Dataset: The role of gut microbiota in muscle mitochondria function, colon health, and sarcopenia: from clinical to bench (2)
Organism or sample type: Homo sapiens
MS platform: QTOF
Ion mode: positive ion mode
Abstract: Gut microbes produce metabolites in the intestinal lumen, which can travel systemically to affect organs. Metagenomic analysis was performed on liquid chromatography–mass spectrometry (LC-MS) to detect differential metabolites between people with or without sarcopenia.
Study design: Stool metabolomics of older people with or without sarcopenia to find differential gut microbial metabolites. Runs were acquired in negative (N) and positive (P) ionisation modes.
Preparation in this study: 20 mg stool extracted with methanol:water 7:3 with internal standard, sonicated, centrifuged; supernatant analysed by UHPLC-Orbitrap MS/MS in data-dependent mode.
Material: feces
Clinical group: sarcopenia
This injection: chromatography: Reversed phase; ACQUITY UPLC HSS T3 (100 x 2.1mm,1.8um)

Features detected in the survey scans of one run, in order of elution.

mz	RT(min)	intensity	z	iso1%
318.181	3.50	6.7e2	-	-
261.159	3.50	5.0e2	-	-
440.254	3.50	3.2e2	-	-
130.159	3.50	2.9e2	-	-
541.261	3.51	9.6e2	-	-
283.115	3.51	5.5e2	-	-
413.279	3.51	4.4e2	-	-
472.279	3.51	4.3e2	-	-
265.141	3.51	3.5e2	-	-
386.216	3.51	3.3e2	-	-
323.148	3.51	3.2e2	-	-
131.929	3.51	3.1e2	-	-
245.186	3.52	1.5e3	-	-
225.111	3.52	1.2e3	-	-
210.112	3.52	5.3e2	-	-
214.047	3.52	5.0e2	-	-
253.105	3.52	4.4e2	-	-
107.086	3.52	3.7e2	-	-
141.091	3.52	3.3e2	-	-
146.060	3.53	1.3e3	-	-
223.094	3.53	6.2e2	-	-
170.118	3.53	5.5e2	-	-
192.065	3.53	5.5e2	-	-
195.102	3.54	4.9e2	-	-
263.089	3.54	7.1e2	-	-
177.948	3.54	3.2e2	-	-
107.967	3.54	3.2e2	-	-
131.085	3.54	3.1e2	-	-
287.114	3.55	5.6e2	-	-
191.107	3.55	4.9e2	-	-
179.154	3.55	4.2e2	-	-
139.075	3.55	2.8e2	-	-
345.142	3.56	1.6e3	-	-
243.114	3.56	1.1e3	-	-
124.076	3.56	8.9e2	-	-
313.156	3.56	5.4e2	-	-
470.264	3.56	4.1e2	-	-
125.025	3.56	3.7e2	-	-
149.096	3.56	3.1e2	-	-
333.167	3.57	8.6e2	-	-
